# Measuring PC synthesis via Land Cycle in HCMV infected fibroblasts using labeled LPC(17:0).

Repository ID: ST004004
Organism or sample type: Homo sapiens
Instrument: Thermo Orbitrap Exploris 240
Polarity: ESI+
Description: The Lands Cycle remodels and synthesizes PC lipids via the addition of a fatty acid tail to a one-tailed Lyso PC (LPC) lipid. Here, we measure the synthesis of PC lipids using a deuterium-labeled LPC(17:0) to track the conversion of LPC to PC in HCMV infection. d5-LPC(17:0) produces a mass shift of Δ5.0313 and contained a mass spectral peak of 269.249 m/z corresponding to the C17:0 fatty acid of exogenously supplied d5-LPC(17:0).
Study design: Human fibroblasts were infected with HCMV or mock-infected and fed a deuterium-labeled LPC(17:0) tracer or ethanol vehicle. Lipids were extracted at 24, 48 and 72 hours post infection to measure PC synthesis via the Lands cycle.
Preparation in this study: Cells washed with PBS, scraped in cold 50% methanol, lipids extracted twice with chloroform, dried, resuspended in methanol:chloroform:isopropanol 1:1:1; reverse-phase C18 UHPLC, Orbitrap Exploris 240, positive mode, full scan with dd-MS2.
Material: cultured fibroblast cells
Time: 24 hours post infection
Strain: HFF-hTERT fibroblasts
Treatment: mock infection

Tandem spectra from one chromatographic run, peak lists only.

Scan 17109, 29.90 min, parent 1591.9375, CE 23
167.4509 899
207.9394 809
221.6005 921
320.3013 789
333.9014 933
344.2987 843
411.7959 829
492.0472 803
748.1949 997
951.0845 999
1121.0234 961
1364.2574 847
1371.2797 983
1380.8043 959

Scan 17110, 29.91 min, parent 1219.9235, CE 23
348.3838 933
426.2842 961
645.2062 966
852.5701 971
972.1938 999
983.6059 955
1083.7356 975

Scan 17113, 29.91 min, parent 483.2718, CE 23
51.8847 853
57.9727 981
68.3988 881
74.2733 999
92.6592 867
123.2286 806
164.4569 824
196.2786 929

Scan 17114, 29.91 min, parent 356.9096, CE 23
59.0727 844
94.9598 798
165.9380 730
228.9369 721
265.2978 713
287.0079 999
297.8261 787

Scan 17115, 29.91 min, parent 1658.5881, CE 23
188.9048 756
198.6667 784
203.0711 827
361.2948 744
431.9608 999
439.5235 849

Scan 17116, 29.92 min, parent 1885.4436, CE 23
152.8849 697
164.3438 847
240.5974 736
284.3726 904
288.4181 728
350.6465 757
393.1815 669
470.7663 801
898.8348 850
1094.9991 999

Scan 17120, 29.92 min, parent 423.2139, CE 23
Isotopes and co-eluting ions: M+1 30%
82.0152 71
370.9861 76
374.1578 61
390.8326 71
423.2141 999

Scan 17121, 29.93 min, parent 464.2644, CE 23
54.4617 490
71.4596 514
76.0573 520
82.5694 491
91.5128 436
116.5853 448
202.0890 999

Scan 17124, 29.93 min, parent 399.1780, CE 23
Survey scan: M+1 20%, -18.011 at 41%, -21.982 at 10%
60.5213 20
80.2644 23
81.8167 20
107.5032 24
114.4732 20
133.5606 26
158.2953 23
170.9454 22
225.4278 22
333.4369 24
399.1776 999

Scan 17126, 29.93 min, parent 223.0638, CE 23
66.0073 116
120.9450 107
169.8922 151
175.8266 132
223.0639 999

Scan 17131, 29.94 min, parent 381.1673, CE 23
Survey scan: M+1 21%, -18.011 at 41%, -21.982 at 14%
52.9150 92
89.1148 69
95.0853 75
120.9535 69
196.9314 69
208.8130 66
220.9424 74
276.0527 65
381.1667 999

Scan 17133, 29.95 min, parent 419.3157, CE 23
63.8829 991
171.1623 999
333.7141 864
347.3797 902
390.1657 959
409.3629 895

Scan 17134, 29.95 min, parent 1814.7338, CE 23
202.0888 999
205.9544 581
208.6596 652
220.3056 711
273.2499 601
344.5359 640
415.3979 663
673.8328 567
959.9676 611

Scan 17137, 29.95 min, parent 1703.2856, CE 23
179.8635 765
231.8534 963
291.4373 870
464.4270 917
545.6454 850
1505.5101 999

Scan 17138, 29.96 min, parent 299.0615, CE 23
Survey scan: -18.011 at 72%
120.1618 999
123.1390 887
163.9922 890

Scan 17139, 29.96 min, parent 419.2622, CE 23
58.0697 814
64.9698 846
75.0378 831
117.1173 846
136.9077 999

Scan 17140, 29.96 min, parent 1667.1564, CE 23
154.5291 798
161.4799 837
168.0525 791
219.0083 794
232.6841 723
578.3193 852
1396.6589 999

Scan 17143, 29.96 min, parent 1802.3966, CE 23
171.6402 823
174.3114 901
177.1830 871
183.1889 858
201.7314 978
218.1490 871
222.8191 846
289.5908 999
422.7819 928
629.2652 832
1466.1648 953

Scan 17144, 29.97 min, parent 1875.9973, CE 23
150.3896 968
159.4677 949
170.7874 736
189.8775 879
206.6277 822
289.4112 774
302.4836 810
592.0174 874
817.7357 771
1358.3872 997
1751.9691 999
1820.1407 907

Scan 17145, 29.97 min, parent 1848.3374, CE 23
155.3016 893
285.4297 768
299.3741 735
360.0905 819
365.6597 999
428.1875 735
443.4026 970
645.4985 801

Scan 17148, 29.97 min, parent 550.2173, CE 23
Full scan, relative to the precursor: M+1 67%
73.9561 477
165.9432 522
202.0889 999
231.1632 485
404.8894 589
503.6785 481

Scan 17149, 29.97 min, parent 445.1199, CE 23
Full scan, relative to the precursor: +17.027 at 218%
137.8594 435
166.8374 378
173.9798 403
278.0574 388
300.9348 569
359.0286 999

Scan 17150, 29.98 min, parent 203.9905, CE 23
47.9719 157
48.0672 145
48.9123 175
113.1321 138
203.9905 999

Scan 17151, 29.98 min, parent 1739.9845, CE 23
153.5524 822
198.5805 779
203.4773 797
205.4118 712
418.1887 833
726.2706 999
827.9921 806
970.5153 795
1261.1920 886
1658.3335 958

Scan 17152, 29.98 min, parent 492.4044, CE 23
157.0342 942
188.1665 814
223.0689 810
359.3646 808
363.4232 999

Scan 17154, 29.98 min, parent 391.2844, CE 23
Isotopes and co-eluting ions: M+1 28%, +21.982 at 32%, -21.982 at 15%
116.0650 745
182.1671 804
201.0698 999
246.0792 765
309.3280 663
322.2404 676
338.7389 717

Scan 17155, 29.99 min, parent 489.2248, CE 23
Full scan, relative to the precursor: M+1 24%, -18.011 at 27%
72.0011 58
74.9315 69
76.9103 72
318.8811 60
347.0396 69
489.2247 999

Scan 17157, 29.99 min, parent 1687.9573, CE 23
179.6119 680
346.9757 710
740.6155 849
1450.4027 999

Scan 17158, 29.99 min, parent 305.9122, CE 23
58.0148 829
106.1237 999
208.0868 980
301.3242 890

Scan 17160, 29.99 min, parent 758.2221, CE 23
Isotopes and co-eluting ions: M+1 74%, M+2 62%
149.0450 68
167.0559 115
207.2163 44
221.0848 127
225.0433 112
239.0946 177
281.0512 224
295.1033 61
299.0616 999
341.0183 84
355.0699 319
359.0288 217
415.0358 315
429.0882 505
503.1066 520
509.3762 49
523.7127 46
758.2195 59

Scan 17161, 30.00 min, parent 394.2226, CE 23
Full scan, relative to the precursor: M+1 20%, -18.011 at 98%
67.9260 881
88.9783 876
104.9727 865
157.0151 930
177.2169 861
202.8275 890
224.8902 999
250.0402 959
262.1021 931

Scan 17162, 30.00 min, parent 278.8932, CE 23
70.8774 999
108.0866 780
121.0470 866
218.1593 867

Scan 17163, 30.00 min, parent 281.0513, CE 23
90.9307 570
198.1229 514
202.0655 999
210.0324 557
281.0517 852

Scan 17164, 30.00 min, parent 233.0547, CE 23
57.9729 137
88.9782 210
104.0562 137
104.0614 183
152.9361 154
204.8360 181
233.0545 999
